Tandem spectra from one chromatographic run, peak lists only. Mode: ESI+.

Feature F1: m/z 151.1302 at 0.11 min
135.104  100
134.096  32
136.108  24
151.131  18
120.081  15
132.007  5
121.078  3
108.074  3
96.974  3
122.098  3
138.093  3
149.113  3
105.058  3
107.072  3
148.120  3
133.088  2
97.031  2
115.052  2

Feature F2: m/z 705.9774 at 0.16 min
644.006  100
645.013  13
365.155  12
631.613  10
455.417  10
383.376  10
393.974  9
610.328  8
599.969  8
562.014  8
354.026  8
311.931  8
477.753  8
610.903  7
622.016  7
568.900  7
463.806  7
545.441  7

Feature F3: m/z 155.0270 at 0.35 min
128.985  100
100.989  66
146.997  50
110.975  42
119.014  25
118.920  21
150.039  16
128.024  15
131.987  14
110.011  14
96.020  14
105.021  14
87.008  12
138.025  12
113.989  11
114.996  11
114.025  10
131.002  10

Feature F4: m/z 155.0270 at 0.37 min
128.984  100
110.975  88
146.996  48
100.990  39
119.016  34
110.012  28
128.021  26
136.929  12
145.018  11
131.001  9
96.018  8
129.988  8
120.025  7
113.970  7
114.964  7
152.907  7
132.979  7
130.012  7

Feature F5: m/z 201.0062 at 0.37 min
119.017  100
155.028  95
128.022  93
110.975  67
128.985  47
141.029  43
173.011  35
155.004  30
100.990  29
146.996  27
113.018  27
132.024  23
110.012  21
165.008  20
201.008  19
191.022  18
101.004  18
96.013  14

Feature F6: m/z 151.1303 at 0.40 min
135.104  100
134.096  47
151.131  32
110.974  22
136.108  15
119.017  12
128.984  12
128.023  10
134.058  9
120.080  8
102.054  6
96.051  6
107.075  5
130.947  5
119.002  5
137.112  5
106.063  5
124.008  5

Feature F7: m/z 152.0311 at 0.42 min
150.126  100
135.104  52
134.096  24
136.106  18
146.998  7
110.975  7
128.020  5
119.018  4
133.008  4
98.972  4
95.080  4
121.081  4
120.081  4
126.054  4
136.937  4
131.022  4
122.094  3
104.008  3

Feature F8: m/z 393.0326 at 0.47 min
275.006  100
156.979  98
174.992  54
293.018  32
193.001  17
256.996  9
138.968  9
276.014  8
183.006  8
218.950  6
276.940  6
268.920  6
380.804  6
175.057  6
294.019  5
174.896  5
312.958  5
160.990  5

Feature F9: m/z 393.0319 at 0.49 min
275.005  100
156.980  68
293.021  43
174.991  40
193.002  40
276.004  14
256.996  12
278.053  11
294.017  11
166.121  10
138.969  9
157.012  9
353.221  9
295.028  9
316.970  9
192.878  9
184.976  8
249.842  8

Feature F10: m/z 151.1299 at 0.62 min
135.104  100
134.096  62
151.129  19
120.081  14
136.108  8
118.064  6
119.016  5
107.073  5
133.087  5
110.975  4
94.062  4
136.931  4
110.059  4
149.119  4
136.000  3
131.999  3
135.046  3
122.064  3

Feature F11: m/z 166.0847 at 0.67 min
120.080  100
103.054  32
166.085  16
149.056  8
121.083  5
107.046  4
125.987  4
135.105  4
131.047  4
104.055  4
154.063  4
123.018  3
94.078  3
96.978  3
102.045  3
105.070  3
156.009  3
164.146  3

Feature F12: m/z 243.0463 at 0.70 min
181.096  100
166.082  21
125.070  20
243.046  17
153.065  14
153.103  10
182.018  9
167.084  8
168.983  8
107.048  8
201.141  8
121.085  8
160.986  8
182.100  7
112.055  7
152.956  7
225.098  7
190.959  7

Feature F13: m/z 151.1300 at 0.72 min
135.103  100
134.094  22
132.006  19
151.130  17
136.109  15
120.081  5
132.077  5
118.058  5
105.015  4
88.017  4
92.060  4
148.117  4
106.065  3
104.006  3
142.028  3

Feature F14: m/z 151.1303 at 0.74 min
135.104  100
134.096  35
151.130  24
136.106  17
120.081  14
132.005  13
118.920  6
106.064  5
122.057  5
137.107  5
133.018  5
97.027  5
93.067  5
121.086  5
149.116  4
128.018  4
107.050  4
129.023  4

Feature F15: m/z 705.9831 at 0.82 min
644.009  100
645.002  26
501.407  21
577.969  18
279.073  17
586.565  17
622.013  17
613.045  17
549.958  16
583.013  16
650.244  16
597.446  15
427.982  14
657.894  14
665.117  14
631.533  13
352.167  13
415.991  13

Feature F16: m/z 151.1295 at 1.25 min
135.103  100
134.096  24
151.130  22
136.107  15
120.081  11
121.084  10
146.993  7
117.070  7
136.033  6
134.941  6
122.095  6
91.051  6
115.052  5
107.071  5
133.839  5
135.034  4
110.979  4
124.013  4

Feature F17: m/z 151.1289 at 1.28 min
135.103  100
134.096  65
151.131  24
122.093  12
107.047  11
136.106  11
120.081  11
132.002  10
129.019  8
105.021  7
118.040  7
106.062  7
110.976  6
106.002  6
109.090  5
115.024  5
110.006  5
97.011  5

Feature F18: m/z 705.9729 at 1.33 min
644.009  100
645.013  36
705.980  34
262.884  13
447.981  13
266.185  12
501.478  12
116.040  11
413.867  11
450.956  11
475.893  10
603.021  10
337.982  9
451.903  9
458.033  9
582.014  9
447.927  9
602.003  9

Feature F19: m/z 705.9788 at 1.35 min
644.006  100
705.979  34
645.018  29
645.001  20
646.029  17
602.013  15
402.085  15
564.456  14
563.936  13
191.953  13
582.018  13
576.993  13
264.998  12
477.000  12
624.913  12
468.398  12
414.953  12
475.984  11

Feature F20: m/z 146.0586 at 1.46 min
146.059  100
106.003  10
110.975  8
124.026  7
128.050  6
112.066  6
117.052  5
122.017  5
105.031  3
135.115  3

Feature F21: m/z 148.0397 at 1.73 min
135.104  100
134.094  66
132.002  48
106.003  40
95.069  21
112.955  20
105.933  19
124.017  19
110.979  13
115.963  12
146.063  11

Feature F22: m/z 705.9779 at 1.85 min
644.013  100
645.006  41
705.977  25
527.633  16
602.038  14
622.910  14
599.754  14
652.998  14
404.047  13
418.964  12
646.010  12
434.998  12
668.962  12
703.213  12
447.417  11
660.091  11
538.597  11
186.965  10

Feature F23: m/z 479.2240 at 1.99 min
283.104  100
299.093  13
317.081  12
456.556  8
214.973  8
308.079  8
461.054  7
299.069  7
300.080  7
238.966  6
302.114  6
420.962  6
136.079  6
197.124  6
281.079  6
285.116  6
136.012  6
219.065  6

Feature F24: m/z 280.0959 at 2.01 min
280.099  100
219.108  41
261.125  29
136.075  25
256.910  23
189.020  23
170.011  22
202.065  22
175.916  22
123.113  21
183.040  21
278.252  21
155.077  20
195.918  20
170.916  20
237.114  20
260.993  20
123.971  19

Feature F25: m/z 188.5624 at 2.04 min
177.055  100
168.047  44
146.055  33
107.051  28
159.042  27
160.044  18
158.798  17
128.991  16
146.997  16
150.035  16
154.071  16
145.927  16
98.964  15
134.003  15
128.948  15
128.045  15
121.061  14
119.973  14

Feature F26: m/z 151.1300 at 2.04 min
135.104  100
134.094  47
151.130  39
136.107  33
128.016  22
122.092  16
132.005  16
103.056  13
112.009  10
129.983  9
118.062  9
138.093  9
123.086  8
137.105  8
120.078  8
110.979  8
110.009  7
96.998  6

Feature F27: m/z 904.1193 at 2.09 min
644.010  100
283.104  19
646.012  14
597.451  11
417.942  11
706.939  11
645.008  10
501.550  9
455.468  8
464.788  8
589.649  8
692.001  8
396.050  8
686.796  8
723.475  8
220.074  7
594.467  7
645.073  7

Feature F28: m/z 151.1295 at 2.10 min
135.103  100
134.094  33
132.001  22
136.107  21
120.080  13
151.132  12
115.052  9
139.063  9
107.050  8
134.940  8
105.060  8
122.101  6
106.062  6
131.070  6
124.015  5
110.971  5
132.929  5
133.005  3

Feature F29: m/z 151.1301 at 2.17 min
135.104  100
134.096  30
151.130  15
136.106  13
120.080  10
128.983  7
121.089  7
124.012  7
95.075  7
125.079  6
132.008  6
127.971  6
123.011  6
144.040  6
112.009  5
116.927  4
106.058  4

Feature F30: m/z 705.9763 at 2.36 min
644.010  100
645.007  19
705.977  16
602.037  16
584.422  15
617.928  14
304.999  13
386.981  13
410.820  11
647.411  11
433.956  11
516.515  11
483.035  11
540.021  10
566.946  10
417.962  10
425.031  10
456.973  10

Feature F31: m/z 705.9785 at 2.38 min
644.009  100
645.006  31
705.985  25
622.022  17
403.695  15
679.348  14
551.528  12
540.014  12
492.989  12
391.044  12
397.485  12
526.614  11
367.081  11
552.500  11
683.145  11
325.197  10
373.984  10
395.832  10

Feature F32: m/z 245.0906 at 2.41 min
197.128  100
234.020  18
181.069  16
218.171  16
185.142  16
159.061  15
142.964  15
180.005  15
145.001  14
183.981  14
102.056  14
156.043  14
226.129  13
189.124  13
136.930  13
220.071  13
164.976  12
113.069  12

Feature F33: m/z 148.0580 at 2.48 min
135.103  100
134.095  86
106.002  27
120.079  24
132.003  16
115.050  12
128.984  11
125.017  11
107.964  10
107.007  10
144.956  9
146.094  9
136.110  9
124.015  8
106.066  8
120.136  8
139.084  7
138.852  6

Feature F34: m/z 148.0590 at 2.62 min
135.104  100
134.096  58
132.000  31
124.015  29
117.070  18
115.052  18
132.014  17
100.990  16
130.008  14
126.969  14
146.072  13
106.007  12
97.970  12
134.861  12
135.009  10
142.024  9

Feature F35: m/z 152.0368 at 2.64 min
150.128  100
135.103  62
134.096  30
120.080  15
136.107  14
133.021  7
106.058  7
122.095  6
136.026  6
110.976  6
139.039  6
118.071  5
129.994  5
141.058  4
132.003  4
122.057  4
110.007  3
138.100  2

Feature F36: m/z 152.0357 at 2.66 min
150.127  100
135.103  87
134.096  29
120.082  18
136.105  15
148.978  9
150.010  8
134.942  8
132.006  8
137.003  7
110.011  7
110.973  7
133.115  6
135.039  6
135.868  6
107.071  4
144.028  4
106.070  3

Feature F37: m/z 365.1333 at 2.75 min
365.135  100
129.997  13
331.223  13
336.195  12
198.990  12
277.091  12
345.058  12
236.037  12
110.100  11
279.901  11
295.198  11
114.915  11
210.095  11
243.022  10
317.098  10
313.000  10
309.219  10
341.230  10

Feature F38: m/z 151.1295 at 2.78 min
135.104  100
134.095  23
151.131  18
136.107  12
107.073  9
136.033  7
88.013  6
122.099  5
120.080  5
128.984  5
131.999  4
148.107  4
137.103  3
104.012  3

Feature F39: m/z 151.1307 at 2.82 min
135.103  100
134.095  56
151.131  34
136.106  11
121.088  9
128.016  8
88.019  8
93.071  8
108.080  8
120.080  8
116.931  8
134.944  7
132.002  7
133.005  6
122.094  6
119.072  5
136.923  4

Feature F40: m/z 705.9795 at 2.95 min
644.008  100
581.971  19
390.163  17
645.015  16
705.971  16
602.008  15
656.981  15
457.509  14
231.073  13
420.016  12
391.977  11
537.988  11
619.032  11
600.017  11
387.052  11
602.105  11
611.882  11
514.924  11

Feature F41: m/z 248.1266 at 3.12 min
177.023  100
159.009  42
223.027  36
195.031  26
205.018  24
221.953  20
178.032  17
231.000  17
107.046  16
162.968  16
166.044  16
105.074  16
211.144  16
198.906  16
178.904  15
196.036  15
208.090  15
183.043  15

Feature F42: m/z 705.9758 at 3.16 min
644.015  100
645.007  16
602.007  13
622.021  13
604.017  10
579.506  10
705.971  9
329.923  9
181.098  9
622.955  9
205.012  8
625.829  8
183.150  8
381.061  8
414.848  8
516.059  8
614.978  8
500.904  7

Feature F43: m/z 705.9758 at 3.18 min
644.010  100
645.009  38
622.041  22
623.362  21
550.407  19
581.918  19
312.898  18
471.959  18
467.792  17
568.226  17
351.932  17
602.025  17
629.948  17
384.897  16
450.956  16
513.178  16
646.985  16
132.079  16

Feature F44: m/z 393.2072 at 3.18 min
393.213  100
156.972  61
332.974  52
231.040  50
149.026  47
150.024  47
267.268  47
390.245  46
279.755  45
323.012  45
240.072  44
329.059  44
201.997  44
379.881  44
239.073  41
247.076  41
338.990  41
199.996  39

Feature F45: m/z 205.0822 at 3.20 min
205.083  100
182.988  17
143.162  17
146.952  16
163.082  16
177.061  15
161.963  14
139.975  14
113.069  13
113.955  13
186.968  13
159.021  12
162.945  12
176.926  12
130.967  11
199.136  11
125.095  10
165.055  10

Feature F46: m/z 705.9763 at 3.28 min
644.012  100
645.009  17
367.070  15
602.012  15
379.900  12
513.147  12
366.148  11
506.071  11
621.922  11
302.163  10
84.908  10
648.449  9
673.221  9
292.979  9
703.978  9
468.873  8
622.021  8
623.010  8

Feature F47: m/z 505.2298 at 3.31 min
313.107  100
295.093  40
267.101  38
331.114  34
303.121  32
505.229  29
296.096  19
285.113  17
193.135  15
314.106  14
284.938  10
278.953  9
223.051  9
277.082  9
313.203  9
331.209  9
382.975  9
321.144  9

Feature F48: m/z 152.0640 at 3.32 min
150.127  100
135.103  59
134.094  28
136.106  12
150.018  11
133.002  11
125.046  9
140.064  8
128.023  7
106.009  7
110.976  7
108.080  7
152.066  7
131.999  6
120.078  6
122.096  6
137.115  5
123.115  5

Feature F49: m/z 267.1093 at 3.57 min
267.111  100
229.066  11
225.140  10
146.065  9
137.007  9
256.126  9
230.086  8
202.082  8
248.084  8
227.172  8
221.079  7
142.045  7
242.111  7
154.071  7
265.089  7
163.204  7
208.874  7
111.084  7

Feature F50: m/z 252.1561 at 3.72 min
252.155  100
180.954  11
202.218  10
186.943  10
205.001  10
193.085  10
187.030  8
248.969  8
212.004  8
229.036  8
115.957  7
192.934  7
212.996  7
217.190  7
230.952  7
194.937  7
209.076  6
235.026  6

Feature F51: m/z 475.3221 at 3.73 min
475.326  100
194.121  14
271.862  12
341.243  12
393.077  11
188.121  10
401.132  10
381.815  9
391.871  9
390.458  9
319.096  9
235.007  8
240.001  8
314.212  8
366.403  8
413.115  8
195.037  8
229.159  8

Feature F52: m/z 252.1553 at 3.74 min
252.155  100
193.999  12
225.053  12
211.127  11
131.983  11
66.999  10
159.079  10
192.011  9
211.969  9
169.032  9
243.004  9
140.114  9
162.973  9
187.079  9
98.960  9
173.116  9
245.121  9
128.987  8

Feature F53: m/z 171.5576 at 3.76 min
160.050  100
169.056  28
151.048  23
138.054  21
132.006  12
142.038  10
154.039  10
129.127  9
141.029  9
112.081  9
157.042  9
100.990  9
132.081  8
136.001  8
161.042  8
93.993  8
145.033  8
121.063  8

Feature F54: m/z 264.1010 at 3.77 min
264.100  100
245.127  12
201.132  11
97.039  10
246.129  9
154.069  9
196.078  8
160.049  8
120.080  7
227.076  7
146.055  7
169.063  7
180.039  7
228.082  7
138.065  6
153.068  6
172.993  6
213.080  6

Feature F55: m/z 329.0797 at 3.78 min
301.085  100
283.075  56
329.080  51
319.096  34
302.088  19
327.225  18
313.152  13
223.173  13
267.109  12
310.093  12
317.082  12
196.059  12
304.093  11
286.298  11
187.020  11
153.067  11
198.968  11
262.030  10

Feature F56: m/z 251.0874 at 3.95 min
251.087  100
188.951  11
151.018  11
192.937  10
216.121  10
216.964  10
226.045  10
109.098  9
159.041  9
204.053  9
168.926  9
191.072  9
215.939  9
136.965  9
209.061  9
116.932  9
214.168  9
218.080  8

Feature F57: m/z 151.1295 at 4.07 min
135.104  100
134.096  49
151.131  27
136.106  12
120.082  12
107.073  5
116.927  5
144.068  5
110.978  4
134.935  4
136.970  4
122.099  4
132.007  4
94.061  4
119.079  4
91.055  4
138.093  4
108.080  4

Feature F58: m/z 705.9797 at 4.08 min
644.009  100
645.011  24
304.919  13
602.026  11
509.978  11
366.933  11
341.232  9
622.035  9
489.117  9
584.788  8
649.976  8
705.975  8
452.119  8
192.958  8
431.514  7
617.785  7
604.021  7
637.036  7

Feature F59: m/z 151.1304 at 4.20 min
135.103  100
134.095  32
151.129  16
136.109  12
120.079  8
91.982  5
132.077  4
119.011  4
94.063  4
122.059  4
117.956  4
107.073  4
109.975  4
106.059  3
134.937  3
116.996  3
148.107  2
115.052  2

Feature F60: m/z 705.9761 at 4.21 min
644.010  100
645.010  34
578.424  14
628.631  12
369.901  12
613.646  11
632.969  11
187.979  11
705.984  10
488.941  10
540.090  10
650.296  10
450.259  9
541.377  9
602.008  9
578.893  9
646.014  9
559.898  8

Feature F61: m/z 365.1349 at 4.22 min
365.136  100
252.097  18
342.918  17
232.968  15
363.134  15
343.249  15
339.943  14
195.995  14
130.892  14
244.922  13
256.002  12
353.857  12
91.051  12
327.081  12
154.049  12
260.833  12
250.025  11
281.873  11

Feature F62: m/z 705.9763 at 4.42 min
644.005  100
645.008  20
578.510  18
664.153  16
474.886  15
245.140  15
200.044  15
549.926  15
609.812  15
592.960  15
417.499  14
489.936  14
521.498  14
593.008  13
177.069  12
493.033  12
592.868  12
646.003  12

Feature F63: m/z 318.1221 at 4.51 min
318.124  100
182.083  34
171.089  23
147.957  17
198.990  17
194.069  16
273.035  16
230.052  15
166.080  14
175.980  14
263.110  14
270.008  14
215.011  13
247.032  13
179.062  13
256.005  13
188.919  12
136.935  12

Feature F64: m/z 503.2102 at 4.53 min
229.096  100
503.206  63
184.075  53
183.091  51
230.102  37
356.162  23
130.062  16
159.091  14
277.042  13
461.524  13
227.097  13
413.099  13
349.945  13
157.085  12
400.176  12
402.110  12
292.993  12
181.101  12

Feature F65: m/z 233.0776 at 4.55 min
233.078  100
214.034  11
214.920  10
169.941  10
123.902  10
207.080  10
193.003  9
177.915  9
157.082  9
174.126  9
167.053  8
210.006  8
173.960  8
209.055  8
130.062  8
134.033  8
131.971  7
171.082  7

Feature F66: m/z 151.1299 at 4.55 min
135.103  100
134.096  54
151.130  21
120.080  14
136.109  10
148.110  6
134.125  5
107.087  5
120.030  5
133.085  5
91.057  5
133.004  5
104.010  4
118.925  4
129.023  4
132.003  4
119.074  4
108.080  4

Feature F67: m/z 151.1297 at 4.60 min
135.104  100
151.131  40
134.096  37
136.108  12
120.080  10
123.011  6
106.064  6
137.110  6
116.928  5
119.068  5
119.018  5
107.073  5
132.005  5
103.048  5
148.110  5
128.019  4
93.065  4
110.061  4

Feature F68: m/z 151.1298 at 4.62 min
135.103  100
151.129  35
134.096  27
120.080  15
136.104  10
105.017  8
141.008  7
133.080  7
107.052  7
95.075  7
136.049  6
128.962  6
132.003  6
121.089  5
134.940  5
88.011  5
137.129  4
108.982  4

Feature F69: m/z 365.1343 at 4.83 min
365.135  100
335.083  23
326.347  21
307.210  19
316.917  19
289.976  18
248.912  17
305.991  17
202.951  16
203.902  16
164.999  15
128.987  15
361.248  15
363.139  15
143.003  14
309.965  14
280.904  14
300.998  13

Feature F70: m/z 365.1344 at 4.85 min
365.139  100
296.081  21
325.129  20
341.684  18
328.959  17
158.948  16
156.957  16
184.957  16
327.091  16
275.894  15
257.076  15
321.058  14
341.931  14
308.982  14
207.072  13
336.137  13
161.093  13
147.010  13

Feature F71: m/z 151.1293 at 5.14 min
135.103  100
134.097  35
151.129  22
120.082  11
132.000  9
136.106  7
110.973  6
106.066  6
137.056  6
107.070  6
93.067  5
133.007  5
122.096  5
122.062  5
137.109  5
110.009  5
131.084  5
135.001  4

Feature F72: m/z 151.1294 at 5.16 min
135.104  100
134.096  30
151.129  19
120.082  12
136.107  7
110.971  3
148.112  3
88.013  2
138.934  2
123.102  2
131.045  2
132.004  2

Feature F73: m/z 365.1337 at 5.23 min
365.131  100
174.925  19
195.043  18
167.043  16
162.090  15
305.960  15
327.228  15
334.913  14
132.940  14
271.059  14
183.957  14
254.127  14
285.184  13
333.105  13
154.076  13
332.023  13
354.116  13
172.954  12

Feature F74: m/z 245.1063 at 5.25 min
245.106  100
217.088  33
218.094  27
243.086  19
154.076  16
168.957  15
212.024  14
219.094  14
147.036  13
159.992  13
172.078  13
174.962  13
193.944  13
198.965  13
226.974  13
107.966  12
243.107  12
206.992  12

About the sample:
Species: Streptococcus vestibularis
MS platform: maXis
Preparation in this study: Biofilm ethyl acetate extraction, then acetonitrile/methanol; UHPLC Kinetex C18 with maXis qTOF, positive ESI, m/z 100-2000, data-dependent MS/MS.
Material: biofilm extract
Dataset: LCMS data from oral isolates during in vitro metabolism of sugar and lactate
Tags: oral bacteria
Repository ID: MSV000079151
